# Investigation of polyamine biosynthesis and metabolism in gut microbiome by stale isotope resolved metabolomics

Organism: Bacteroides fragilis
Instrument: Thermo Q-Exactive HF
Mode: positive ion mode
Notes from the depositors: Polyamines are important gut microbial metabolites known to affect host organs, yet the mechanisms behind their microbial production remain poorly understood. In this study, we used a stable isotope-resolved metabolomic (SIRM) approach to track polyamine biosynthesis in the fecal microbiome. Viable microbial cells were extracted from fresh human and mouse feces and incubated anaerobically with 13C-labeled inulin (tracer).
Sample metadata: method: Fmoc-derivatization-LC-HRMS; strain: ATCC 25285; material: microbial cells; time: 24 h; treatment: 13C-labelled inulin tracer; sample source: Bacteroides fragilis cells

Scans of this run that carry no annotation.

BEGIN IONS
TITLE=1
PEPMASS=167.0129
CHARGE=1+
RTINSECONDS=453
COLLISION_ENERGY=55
84.960 999
102.971 229
120.081 162
120.981 81
125.954 80
56.966 68
125.987 64
143.997 60
165.070 58
84.928 49
103.055 40
152.062 34
102.938 33
93.070 32
END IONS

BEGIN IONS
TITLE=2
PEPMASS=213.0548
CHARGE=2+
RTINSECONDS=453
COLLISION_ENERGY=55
179.086 999
202.451 701
178.078 695
84.960 584
56.966 579
85.040 494
304.863 322
141.070 288
69.071 281
84.081 249
189.055 237
169.065 217
72.082 214
304.884 211
END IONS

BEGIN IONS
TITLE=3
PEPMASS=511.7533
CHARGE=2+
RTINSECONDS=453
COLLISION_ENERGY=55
179.086 999
178.078 415
219.018 243
180.089 227
261.028 207
279.039 195
170.997 161
237.028 160
95.086 113
107.086 109
143.002 104
158.997 103
85.029 96
98.976 92
END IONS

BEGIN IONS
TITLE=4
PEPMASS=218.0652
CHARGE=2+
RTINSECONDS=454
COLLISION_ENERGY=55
179.086 999
178.078 707
180.089 261
189.055 218
56.966 154
188.071 124
144.081 117
204.605 91
207.066 90
187.075 86
195.036 70
203.143 68
171.044 63
206.082 59
END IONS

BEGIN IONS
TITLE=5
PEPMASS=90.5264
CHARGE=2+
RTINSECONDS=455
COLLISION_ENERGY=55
113.964 999
68.953 795
56.966 644
87.005 504
72.938 388
131.975 256
65.866 242
68.526 241
67.511 230
157.931 227
56.606 210
71.353 206
74.418 205
68.384 204
END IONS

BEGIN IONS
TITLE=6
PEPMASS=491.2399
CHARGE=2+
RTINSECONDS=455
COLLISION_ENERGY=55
179.086 999
178.078 340
180.089 144
70.066 136
219.017 114
279.039 106
261.029 98
237.028 83
170.997 83
161.012 70
204.279 64
95.086 64
177.007 61
98.976 55
END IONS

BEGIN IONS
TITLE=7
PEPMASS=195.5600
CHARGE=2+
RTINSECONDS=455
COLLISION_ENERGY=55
167.086 999
179.086 714
178.078 373
109.959 313
166.971 236
177.070 187
168.089 177
165.070 168
134.013 148
56.966 144
145.028 138
205.077 134
152.062 132
116.002 128
END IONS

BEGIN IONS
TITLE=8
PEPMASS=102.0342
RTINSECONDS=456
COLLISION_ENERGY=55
97.008 999
78.998 314
60.987 104
END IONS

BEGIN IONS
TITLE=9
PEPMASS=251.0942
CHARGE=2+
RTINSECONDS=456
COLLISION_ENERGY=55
179.086 999
178.078 736
256.097 363
274.107 232
180.089 142
254.081 90
70.066 87
125.071 79
279.113 63
272.092 62
215.034 58
233.045 52
238.086 51
178.971 49
END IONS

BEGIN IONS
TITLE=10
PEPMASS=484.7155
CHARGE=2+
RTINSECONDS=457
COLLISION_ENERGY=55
179.086 999
178.078 496
180.089 197
70.066 145
211.014 57
84.081 45
END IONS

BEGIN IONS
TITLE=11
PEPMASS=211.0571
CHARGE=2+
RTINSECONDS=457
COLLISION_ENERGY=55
179.086 999
178.078 548
150.008 297
56.966 294
180.089 140
168.018 126
70.066 74
193.065 58
173.023 50
131.997 47
86.097 46
98.061 35
165.070 33
176.023 32
END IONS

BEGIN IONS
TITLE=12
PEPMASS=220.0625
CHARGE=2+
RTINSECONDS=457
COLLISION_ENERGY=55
174.985 999
203.143 420
198.001 203
179.086 174
178.078 129
91.055 115
304.872 104
215.007 98
156.974 95
206.024 92
206.034 87
204.147 82
174.055 77
119.086 75
END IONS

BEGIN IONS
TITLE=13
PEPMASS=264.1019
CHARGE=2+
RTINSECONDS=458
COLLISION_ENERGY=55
179.086 999
178.078 628
282.113 265
120.081 165
180.089 130
300.123 120
241.050 111
219.174 88
280.097 78
305.129 55
259.060 42
229.050 37
56.966 35
262.087 33
END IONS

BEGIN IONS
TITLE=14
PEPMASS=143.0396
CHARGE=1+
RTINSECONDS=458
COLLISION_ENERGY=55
97.008 999
138.034 966
120.024 884
78.998 494
102.014 207
84.960 141
73.909 136
60.987 123
132.941 108
58.921 100
END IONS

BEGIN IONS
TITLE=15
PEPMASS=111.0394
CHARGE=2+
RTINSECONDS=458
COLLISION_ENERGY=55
202.078 999
96.531 213
68.953 180
70.942 168
71.441 163
105.004 159
105.537 142
68.587 123
74.449 120
61.297 120
143.472 119
74.379 117
154.073 113
81.010 110
END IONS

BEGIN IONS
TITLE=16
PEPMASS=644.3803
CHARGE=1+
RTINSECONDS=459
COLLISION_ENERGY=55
179.086 999
178.078 445
137.046 251
180.089 98
256.264 64
268.263 38
70.066 31
END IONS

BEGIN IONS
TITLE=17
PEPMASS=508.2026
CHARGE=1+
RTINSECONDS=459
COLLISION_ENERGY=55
179.086 999
178.078 460
268.124 194
286.134 139
287.118 117
269.108 84
84.081 67
312.113 64
266.108 60
180.089 59
250.113 56
257.108 45
330.125 40
70.066 40
END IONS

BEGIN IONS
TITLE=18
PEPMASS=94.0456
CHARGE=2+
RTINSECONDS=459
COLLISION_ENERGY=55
148.969 999
130.958 621
91.002 539
121.958 530
71.030 400
150.966 384
123.955 246
171.985 228
102.510 210
67.055 182
92.000 169
132.955 168
80.932 158
81.997 113
END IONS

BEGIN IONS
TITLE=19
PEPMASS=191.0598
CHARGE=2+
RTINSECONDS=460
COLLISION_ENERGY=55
179.086 999
178.078 748
105.963 667
56.966 375
150.008 274
208.955 173
119.050 153
180.089 152
168.018 119
152.965 115
144.081 86
170.976 70
130.066 51
173.024 45
END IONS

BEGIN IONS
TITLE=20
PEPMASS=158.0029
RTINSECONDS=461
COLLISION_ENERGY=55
97.008 999
125.003 611
106.992 379
78.998 355
120.024 76
130.008 46
148.019 40
END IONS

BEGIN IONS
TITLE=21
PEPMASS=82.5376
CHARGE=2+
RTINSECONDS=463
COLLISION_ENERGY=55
56.966 999
71.030 579
67.511 205
55.055 174
100.025 146
82.538 144
80.035 133
76.516 113
79.019 73
121.958 60
58.505 55
71.530 48
72.029 47
118.035 38
END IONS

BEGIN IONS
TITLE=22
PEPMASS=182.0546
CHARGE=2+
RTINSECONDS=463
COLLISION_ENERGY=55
179.086 999
178.078 523
153.070 301
118.018 299
97.992 254
116.002 185
180.085 126
136.028 126
152.062 109
180.089 84
56.966 78
154.073 60
154.908 58
134.013 48
END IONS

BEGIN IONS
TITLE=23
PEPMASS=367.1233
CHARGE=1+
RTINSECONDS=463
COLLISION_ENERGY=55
179.086 999
178.078 397
123.024 113
162.008 94
166.029 82
180.089 54
273.044 45
84.960 43
241.054 43
143.997 40
56.966 40
END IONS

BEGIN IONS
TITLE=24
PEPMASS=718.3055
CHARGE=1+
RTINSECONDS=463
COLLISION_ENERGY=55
179.086 999
178.078 504
101.017 292
186.070 101
180.089 63
155.118 59
72.082 48
END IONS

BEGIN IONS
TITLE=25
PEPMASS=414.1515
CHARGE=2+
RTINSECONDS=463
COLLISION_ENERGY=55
179.086 999
178.078 538
180.089 286
326.103 161
308.092 130
283.097 118
118.008 60
84.081 58
265.086 53
136.019 49
199.087 33
331.107 32
END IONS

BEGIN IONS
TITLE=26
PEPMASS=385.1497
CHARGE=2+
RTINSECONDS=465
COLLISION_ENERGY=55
179.086 999
178.078 518
180.089 216
282.113 163
326.103 107
207.056 97
138.034 94
283.097 77
300.124 77
308.092 77
180.045 53
265.086 47
END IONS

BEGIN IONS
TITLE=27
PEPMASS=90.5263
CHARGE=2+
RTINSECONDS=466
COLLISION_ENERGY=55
56.966 999
113.964 894
131.974 570
87.005 546
72.938 378
68.953 376
68.440 357
65.039 342
168.806 341
76.967 330
65.817 329
68.469 327
178.844 285
74.247 280
END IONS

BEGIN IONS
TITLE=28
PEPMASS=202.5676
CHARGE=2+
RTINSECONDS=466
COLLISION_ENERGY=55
179.086 999
178.078 328
118.018 313
180.089 172
97.992 167
136.028 165
116.002 154
159.044 51
134.013 49
56.966 44
100.008 42
END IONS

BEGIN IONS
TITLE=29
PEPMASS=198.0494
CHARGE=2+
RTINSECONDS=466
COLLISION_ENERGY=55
153.070 999
176.014 940
174.985 809
125.003 808
97.008 666
106.992 468
152.062 461
304.878 433
179.086 414
178.078 271
154.073 271
194.024 263
174.025 248
70.066 235
END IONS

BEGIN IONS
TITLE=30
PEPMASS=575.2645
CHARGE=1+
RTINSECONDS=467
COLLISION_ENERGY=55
179.086 999
178.078 450
180.089 103
72.082 57
304.878 46
END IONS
